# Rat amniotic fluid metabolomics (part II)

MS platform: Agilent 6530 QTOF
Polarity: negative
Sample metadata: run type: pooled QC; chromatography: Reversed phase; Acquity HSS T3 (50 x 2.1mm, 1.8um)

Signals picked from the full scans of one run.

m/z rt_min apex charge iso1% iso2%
335.235 22.12 4.2e3 1 21 43
624.205 22.12 3.9e3 1 42 -
273.186 22.12 2.7e3 - - -
630.237 22.12 2.0e3 1 48 -
295.228 22.12 1.4e3 - - -
722.229 22.12 1.3e3 - - -
995.610 22.12 4.6e3 1 63 -
654.236 22.12 2.3e3 1 39 -
582.240 22.12 1.7e3 - - -
333.221 22.12 1.5e3 - - -
399.197 22.12 1.2e3 - - -
626.269 22.13 2.8e3 - - -
443.244 22.13 2.1e3 - - -
676.298 22.13 1.8e3 - - -
794.589 22.13 1.6e3 1 59 -
738.266 22.13 1.6e3 1 42 -
694.277 22.13 1.4e3 - - -
558.235 22.13 1.3e3 - - -
480.310 22.13 1.2e3 - - -
444.248 22.13 1.1e3 - - -
670.289 22.14 2.5e3 - - -
598.290 22.14 2.0e3 1 26 -
445.256 22.14 1.5e3 - - -
728.240 22.14 1.3e3 - - -
370.244 22.14 1.1e3 - - -
429.219 22.14 1.1e3 - - -
543.330 22.14 1.0e3 - - -
552.330 22.15 3.4e3 1 27 -
862.552 22.15 1.9e3 - - -
184.912 22.16 1.2e3 - - -
502.152 22.16 1.1e3 - - -
357.217 22.16 1.0e3 - - -
257.212 22.17 1.4e3 - - -
213.186 22.17 1.4e3 - - -
153.868 22.17 1.2e3 - - -
260.907 22.17 1.1e3 - - -
233.862 22.17 1.1e3 - - -
502.146 22.17 1.3e3 - - -
203.885 22.17 1.2e3 - - -
492.115 22.17 9.5e2 - - -
